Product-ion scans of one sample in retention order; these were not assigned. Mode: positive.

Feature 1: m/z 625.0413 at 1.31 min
622.029 100
623.031 18
540.006 12
477.989 4
558.018 4

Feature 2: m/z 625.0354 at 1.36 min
622.029 100
623.031 19
540.006 11
477.990 4
558.016 4

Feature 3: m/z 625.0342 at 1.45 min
622.029 100
623.032 17
540.006 12
477.988 5
558.017 4
393.970 3

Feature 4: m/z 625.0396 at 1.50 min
622.029 100
623.032 18
540.006 12
477.991 5
558.018 3

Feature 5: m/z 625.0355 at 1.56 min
622.029 100
623.031 19
540.007 11
477.989 4
558.016 3
393.970 3

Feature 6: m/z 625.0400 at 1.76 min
622.029 100
623.032 19
540.006 11
477.990 4
558.018 4

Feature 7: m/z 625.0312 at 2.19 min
622.029 100
623.032 19
540.005 12
477.990 5
558.016 4

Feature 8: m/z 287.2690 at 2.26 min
287.270 100
269.259 23
239.249 21
252.235 19
210.221 14
211.230 7
225.232 7
251.242 6
234.222 6
270.245 5

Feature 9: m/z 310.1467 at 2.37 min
146.026 100
310.148 66
100.021 23
104.998 12
148.022 9
147.032 8
86.987 6
264.151 5

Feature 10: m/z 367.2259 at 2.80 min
269.258 100
287.269 95
252.234 19
270.261 18
288.274 12
239.247 9
210.220 8
225.232 8
84.080 5
253.234 5
120.079 4
251.248 4
234.217 3

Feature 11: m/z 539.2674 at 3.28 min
539.267 100
481.262 14
482.267 3
214.118 1
327.207 1
437.233 1
70.068 1

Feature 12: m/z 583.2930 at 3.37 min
583.294 100
525.288 14
526.295 3
526.265 2
201.122 2
110.064 1
365.196 1

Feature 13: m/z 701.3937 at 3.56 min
701.395 100
644.011 4
120.081 1

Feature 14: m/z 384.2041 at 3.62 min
384.206 100
180.101 18
133.087 15

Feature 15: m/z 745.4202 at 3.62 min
745.420 100
742.323 1
589.301 1

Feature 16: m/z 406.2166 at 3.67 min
406.216 100
387.075 10
369.066 8
133.084 5
403.708 4
370.068 3
120.080 3

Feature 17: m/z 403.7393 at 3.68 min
133.084 100
369.064 55
218.097 48

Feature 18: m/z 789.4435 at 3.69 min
789.446 100
116.066 2
387.211 1
132.083 1
459.150 1
633.249 1

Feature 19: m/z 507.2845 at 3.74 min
507.278 100
255.172 13
445.304 12
217.116 8
489.293 8
426.261 8
490.296 7
409.223 6
130.084 6
229.197 6
157.063 6

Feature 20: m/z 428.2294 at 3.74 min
428.229 100
144.075 6
221.138 5
89.059 5
133.084 4
425.219 3
131.068 3

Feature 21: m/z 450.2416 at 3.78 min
450.242 100
133.085 7
89.059 6
447.238 5
166.089 4
111.040 3
447.734 3
447.196 3
177.108 2
144.075 2
164.106 2
90.062 2

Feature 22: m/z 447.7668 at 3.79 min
89.059 100
133.084 86
177.110 52
84.082 50
120.076 47
144.077 47
277.093 42

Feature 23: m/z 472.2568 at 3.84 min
472.256 100
177.112 5
89.058 4
133.085 4
469.747 3
469.238 3
271.063 3
156.077 2
365.147 2
231.055 2
345.173 1
324.200 1

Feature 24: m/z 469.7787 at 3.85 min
344.169 100
133.086 48
345.178 37
89.057 29
144.077 28
468.262 22
343.168 21
332.167 18
285.161 17

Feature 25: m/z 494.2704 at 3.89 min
494.269 100
89.057 5
184.071 4
133.085 4
166.085 3
144.075 2
163.112 2
221.141 2
491.260 2
121.099 2

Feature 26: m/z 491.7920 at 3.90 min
133.086 100
489.339 84
177.114 70

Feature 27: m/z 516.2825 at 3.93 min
516.283 100
513.767 4
513.271 3
221.135 2
133.083 2
491.259 1
177.111 1
134.083 1
243.119 1
379.236 1

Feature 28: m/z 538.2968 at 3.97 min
538.296 100
89.059 4
144.076 2
133.087 2
535.792 2
523.268 2
502.261 1
376.202 1

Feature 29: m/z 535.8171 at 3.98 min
89.059 100
133.084 70
177.111 52

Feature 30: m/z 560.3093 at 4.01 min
560.310 100
133.085 5
177.111 4
557.307 3
192.102 3
144.075 2
305.185 2
89.058 2
188.103 2
166.088 1
385.137 1

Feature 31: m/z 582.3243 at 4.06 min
89.060 100
116.067 70
188.104 66

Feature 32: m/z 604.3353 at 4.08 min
604.336 100
133.084 5
177.113 4
89.058 3
221.137 2
166.090 2
601.833 2
602.333 2

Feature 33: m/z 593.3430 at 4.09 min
343.165 100
468.249 36
344.169 35
591.316 23
345.177 21
470.264 15
467.242 11
469.256 11
466.233 8
471.274 3
346.182 3

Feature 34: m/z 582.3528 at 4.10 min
582.354 100
89.061 13

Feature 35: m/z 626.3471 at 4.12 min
623.031 100
624.035 25
541.010 7
622.027 6
559.021 3

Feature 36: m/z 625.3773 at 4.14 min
622.028 100
623.033 24
540.005 12
625.378 7
477.989 4
558.017 4
393.972 3
475.994 3

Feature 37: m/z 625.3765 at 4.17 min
622.029 100
623.032 24
540.006 11
477.988 5
625.377 5
558.018 3

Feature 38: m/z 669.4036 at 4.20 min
669.402 100
622.028 41
623.028 5
89.060 4

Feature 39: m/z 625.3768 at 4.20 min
622.028 100
623.032 24
540.006 11
625.376 5
477.991 4
558.016 3
393.971 3

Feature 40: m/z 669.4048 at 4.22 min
669.401 100
622.029 16
89.058 6
359.088 3

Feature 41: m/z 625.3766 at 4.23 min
622.029 100
623.031 26
540.005 12
477.988 5
558.017 4
393.971 3

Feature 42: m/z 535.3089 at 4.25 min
535.309 100
535.143 1

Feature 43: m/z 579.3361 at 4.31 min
579.335 100
299.107 2

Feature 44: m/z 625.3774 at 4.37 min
622.029 100
623.031 26
540.006 12
477.990 4
558.018 4
393.972 4

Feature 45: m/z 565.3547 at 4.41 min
565.356 100
563.336 30
80.051 6
73.028 6

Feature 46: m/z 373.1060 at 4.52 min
373.107 100
317.493 5
270.472 5

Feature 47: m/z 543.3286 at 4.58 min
543.328 100
411.286 6
422.240 5
86.094 5

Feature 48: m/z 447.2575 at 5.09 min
447.257 100
389.250 22
427.247 11
390.257 7
445.252 5
387.152 3
388.157 3
147.120 2

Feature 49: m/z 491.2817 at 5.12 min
491.283 100
433.274 16
434.276 5
175.117 1
255.167 1

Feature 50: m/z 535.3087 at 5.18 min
535.309 100
495.308 9
477.309 8
463.239 7
533.291 7
478.312 6
496.313 5
464.261 5
498.329 4

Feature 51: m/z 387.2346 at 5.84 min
387.235 100
329.229 24
132.064 3
330.235 3

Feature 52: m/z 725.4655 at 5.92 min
725.466 100

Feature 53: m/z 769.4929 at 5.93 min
769.493 100
769.335 1
768.876 1

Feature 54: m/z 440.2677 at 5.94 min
440.266 100
133.084 13
89.058 7
299.257 6
437.254 6
437.763 5
277.091 5
355.133 4
391.148 4
175.152 4

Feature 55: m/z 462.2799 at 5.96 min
391.146 100
462.282 44
337.117 41
373.139 37
409.158 29
355.126 27
392.145 21
356.133 17
289.218 16
374.138 14
393.162 7
414.168 7
338.120 7
410.165 5

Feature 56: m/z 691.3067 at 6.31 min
357.148 100
358.149 22
691.310 15
359.148 11
375.156 9
360.137 3

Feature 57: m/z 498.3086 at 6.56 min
498.306 100
133.085 4
419.189 4
495.297 3
469.314 3

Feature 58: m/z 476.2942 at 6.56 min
476.296 100
473.286 8
89.058 6
473.795 3
133.083 2
73.028 2

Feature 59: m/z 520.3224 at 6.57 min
520.324 100
483.345 18
479.313 5
517.318 4

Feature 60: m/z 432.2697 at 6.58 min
432.269 100
89.059 8
429.762 6
429.262 5
430.261 3
145.059 2
277.098 2
201.164 2

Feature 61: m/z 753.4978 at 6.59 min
753.497 100
753.359 1

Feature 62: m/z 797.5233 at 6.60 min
797.524 100
795.544 1

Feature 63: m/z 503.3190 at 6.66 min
503.320 100
445.311 20
371.157 4
446.317 4
419.175 3
401.164 2

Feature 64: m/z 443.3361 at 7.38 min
443.334 100
340.319 11
165.126 5
203.180 5

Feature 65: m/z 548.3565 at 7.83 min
548.355 100
548.853 53

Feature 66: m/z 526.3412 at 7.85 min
526.341 100

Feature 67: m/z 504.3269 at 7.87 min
504.326 100
463.319 9
80.948 7

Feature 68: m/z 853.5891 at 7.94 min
853.589 100
519.266 3

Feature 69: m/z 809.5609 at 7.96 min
809.559 100
519.270 2

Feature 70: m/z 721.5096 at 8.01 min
721.508 100

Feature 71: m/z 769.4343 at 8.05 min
769.435 100
295.146 10
497.273 9
207.101 6
409.219 6

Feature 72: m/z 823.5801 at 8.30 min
823.576 100
823.443 3

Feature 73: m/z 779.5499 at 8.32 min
779.549 100

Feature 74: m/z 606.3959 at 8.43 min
606.395 100
603.441 17
604.448 8

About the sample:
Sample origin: Mus musculus
MS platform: maXis
Sample: material: fecal pellet; extract: 50% methanol; method: C18 UHPLC maXis positive; time: post-injection day 1; latitude and longitude as deposited: 34.15 N, 118.14 W; treatment: control (no stimulation); genotype: TH-Cre
Title: Caltech - Metabolomics Mouse Gut Samples
